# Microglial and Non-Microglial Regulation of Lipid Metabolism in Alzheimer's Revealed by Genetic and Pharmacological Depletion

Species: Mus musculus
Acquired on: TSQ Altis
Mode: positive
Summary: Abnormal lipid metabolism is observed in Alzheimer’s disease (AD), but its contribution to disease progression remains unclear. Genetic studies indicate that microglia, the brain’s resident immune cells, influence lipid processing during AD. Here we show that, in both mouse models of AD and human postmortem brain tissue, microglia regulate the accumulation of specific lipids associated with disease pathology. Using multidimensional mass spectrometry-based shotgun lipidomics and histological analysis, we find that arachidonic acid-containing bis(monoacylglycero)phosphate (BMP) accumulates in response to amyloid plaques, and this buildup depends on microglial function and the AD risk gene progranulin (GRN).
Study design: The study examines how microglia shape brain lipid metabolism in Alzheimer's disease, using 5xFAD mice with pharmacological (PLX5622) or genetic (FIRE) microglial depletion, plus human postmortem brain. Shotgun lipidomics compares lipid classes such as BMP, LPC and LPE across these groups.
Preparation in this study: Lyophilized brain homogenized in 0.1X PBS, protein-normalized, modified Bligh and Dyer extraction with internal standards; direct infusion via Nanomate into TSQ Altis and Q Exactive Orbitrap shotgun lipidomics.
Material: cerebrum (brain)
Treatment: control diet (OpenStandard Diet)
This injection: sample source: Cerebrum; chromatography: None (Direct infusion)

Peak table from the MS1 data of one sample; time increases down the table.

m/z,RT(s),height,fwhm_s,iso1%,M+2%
623.6,14,2.8e5,9,-,-
943.2,14,2.6e5,11,-,-
916.2,14,2.6e5,5,-,-
963.7,14,2.4e5,27,-,-
860.2,14,2.4e5,16,-,-
827.7,16,5.5e5,35,-,-
672.5,17,5.2e5,12,-,-
939.7,17,3.7e5,9,89,-
671.7,17,3.2e5,8,-,-
852.4,17,3.0e5,28,-,-
925.5,17,2.8e5,29,-,-
876.1,17,2.7e5,11,-,-
566.5,18,5.3e5,4,-,-
879.7,18,4.5e5,11,61,-
878.3,18,2.9e5,7,-,-
930.0,18,2.6e5,298,-,-
726.7,18,2.6e5,12,-,-
903.3,19,3.0e5,8,-,-
982.5,20,4.3e5,17,-,-
900.8,20,4.0e5,11,-,-
981.5,20,3.8e5,12,-,-
943.6,20,3.6e5,4,-,-
994.0,20,2.5e5,299,-,-
688.0,21,3.2e5,19,-,-
963.2,21,3.1e5,33,-,-
967.2,21,2.8e5,22,-,-
990.2,21,2.8e5,15,81,-
714.3,21,2.6e5,10,-,-
931.3,21,2.5e5,16,84,-
979.9,21,2.4e5,23,-,-
745.4,22,4.1e5,7,-,-
584.5,22,3.4e5,32,-,-
928.5,22,2.7e5,23,-,-
626.4,22,2.6e5,6,-,-
992.7,22,2.4e5,34,-,-
703.5,23,4.2e5,17,-,-
941.4,23,2.6e5,9,-,-
882.4,23,2.4e5,7,-,-
942.2,24,3.1e5,14,-,-
639.6,24,2.9e5,13,59,-
538.2,25,4.5e5,6,-,-
710.9,25,3.7e5,23,-,-
954.5,25,2.9e5,17,-,-
885.4,25,2.6e5,14,-,-
946.5,26,2.7e5,16,-,-
923.2,26,2.7e5,21,-,-
905.8,27,4.6e5,6,-,-
907.3,27,3.0e5,27,-,-
900.8,27,2.9e5,13,-,-
902.9,27,2.6e5,12,-,-
569.5,28,6.2e5,5,-,-
961.1,28,2.6e5,25,-,-
867.0,28,2.4e5,26,-,-
847.7,29,5.4e5,49,-,-
749.7,29,4.5e5,19,-,-
954.1,29,3.8e5,7,96,-
903.9,29,3.1e5,20,75,-
965.6,29,3.1e5,12,-,-
892.2,29,2.8e5,15,-,-
919.6,29,2.8e5,30,-,-
968.8,29,2.8e5,8,-,-
947.5,29,2.5e5,19,-,-
938.3,29,2.4e5,34,-,-
921.3,29,2.4e5,14,-,-
723.5,30,1.4e6,43,-,-
886.0,30,3.7e5,8,-,-
910.7,30,2.6e5,21,-,-
597.4,31,9.0e5,12,-,-
948.7,31,4.7e5,9,-,-
688.8,31,3.2e5,10,-,-
862.8,31,2.6e5,11,-,-
906.4,32,4.2e5,6,-,-
730.2,32,3.5e5,11,-,-
657.8,32,3.1e5,13,-,-
895.0,32,2.8e5,11,-,-
924.3,32,2.8e5,24,-,-
565.4,32,2.4e5,32,-,-
674.5,33,4.5e5,17,-,-
892.6,33,4.2e5,11,-,-
854.1,33,3.3e5,6,-,-
933.3,33,2.6e5,12,-,-
959.0,33,2.5e5,5,-,-
950.1,33,2.5e5,15,-,-
881.6,34,2.6e5,13,-,-
993.1,34,2.6e5,34,-,-
978.8,34,2.6e5,28,-,-
990.2,34,2.5e5,8,-,-
975.6,35,3.0e5,9,77,-
979.1,35,2.8e5,18,-,-
904.3,35,2.7e5,20,-,-
725.8,35,2.7e5,8,-,-
635.5,35,2.5e5,26,-,-
625.4,36,5.6e5,14,-,-
860.4,36,3.0e5,6,-,-
581.2,36,2.7e5,10,-,-
985.4,36,2.7e5,26,-,-
949.3,36,2.5e5,9,-,-
942.1,37,4.7e5,7,85,-
593.1,37,3.7e5,10,-,-
936.0,37,2.7e5,26,-,-
954.4,37,2.7e5,7,-,-
968.3,37,2.5e5,15,-,-
691.5,38,6.4e5,9,-,-
988.9,38,4.8e5,17,54,-
879.7,38,4.7e5,16,-,-
878.8,38,3.7e5,43,-,-
572.8,38,3.2e5,8,-,-
623.2,38,2.6e5,9,-,-
951.5,38,2.5e5,13,-,-
923.6,39,5.7e5,12,-,-
877.3,39,2.7e5,8,-,-
846.2,39,2.6e5,5,-,-
706.6,39,2.6e5,291,-,-
940.3,40,3.4e5,279,-,-
884.1,40,3.3e5,5,-,-
852.1,40,2.9e5,8,-,-
731.9,40,2.7e5,9,-,-
938.7,40,2.7e5,282,-,-
825.7,41,3.6e5,270,-,-
966.8,41,2.9e5,42,-,-
524.2,41,2.9e5,5,-,-
957.9,41,2.7e5,11,-,-
877.8,41,2.7e5,19,-,-
906.8,42,5.1e5,23,79,-
827.7,42,4.7e5,292,-,-
867.5,42,4.1e5,13,-,-
731.3,42,3.8e5,7,-,-
898.1,42,3.3e5,4,-,-
675.8,42,2.8e5,26,-,-
704.9,42,2.8e5,10,-,-
669.5,43,1.0e6,5,-,-
902.6,43,3.5e5,14,-,-
559.5,43,2.6e5,21,-,-
962.8,43,2.5e5,14,-,-
554.3,44,6.1e5,5,-,-
973.0,44,4.4e5,16,-,-
553.6,44,4.1e5,4,-,-
857.4,44,3.4e5,29,-,-
853.8,44,3.3e5,278,-,-
963.9,44,2.7e5,320,-,-
917.4,44,2.6e5,280,-,-
617.5,46,8.6e5,5,-,-
710.2,46,5.2e5,10,-,-
971.9,47,2.8e5,291,-,-
907.4,47,2.7e5,8,-,-
962.3,47,2.6e5,11,-,-
643.9,48,3.2e5,10,-,-
747.9,48,3.2e5,10,-,-
967.7,48,3.0e5,273,-,-
910.8,48,2.7e5,7,-,-
953.0,48,2.7e5,21,-,-
949.7,48,2.6e5,17,-,-
749.6,49,1.1e6,4,-,-
847.2,49,3.8e5,11,-,-
613.7,49,2.7e5,17,-,-
635.5,49,2.4e5,288,-,-
939.7,50,5.6e5,13,-,-
592.5,50,4.9e5,8,-,-
854.6,50,4.4e5,285,-,-
844.7,50,3.9e5,267,-,-
685.6,50,3.8e5,284,-,-
886.1,50,3.2e5,15,-,-
922.2,50,3.1e5,275,-,-
870.2,50,3.0e5,11,-,-
891.8,50,2.8e5,286,-,-
934.2,50,2.8e5,24,-,-
591.6,50,2.7e5,13,-,-
984.3,50,2.5e5,9,-,-
873.2,50,2.5e5,266,-,-
911.9,51,6.0e5,7,-,-
574.5,51,5.4e5,12,-,-
858.8,51,3.6e5,306,-,-
955.4,51,3.0e5,254,-,-
943.5,51,2.4e5,14,-,-
828.3,52,3.8e5,10,-,-
943.8,52,3.2e5,32,-,-
919.9,52,3.0e5,268,-,-
941.2,52,2.9e5,13,-,-
916.1,52,2.7e5,8,-,-
551.3,52,2.4e5,11,-,-
531.4,53,2.8e5,19,-,-
777.3,54,8.1e5,8,-,-
861.1,54,3.9e5,11,-,-
984.8,54,3.8e5,15,-,-
666.4,54,3.1e5,258,-,-
959.0,55,2.6e5,14,-,-
962.6,55,2.5e5,255,-,-
923.6,56,2.7e5,257,-,-
991.4,56,2.5e5,254,-,-
910.5,57,3.6e5,257,-,-
909.6,57,2.8e5,18,-,-
979.0,57,2.5e5,265,-,-
975.3,57,2.4e5,258,-,-
871.3,58,3.5e5,256,-,-
957.6,58,2.9e5,289,-,-
947.5,58,2.6e5,257,-,-
721.3,59,3.1e5,283,-,-
995.4,59,3.1e5,255,-,-
880.8,59,2.6e5,288,-,-
916.6,59,2.6e5,253,-,-
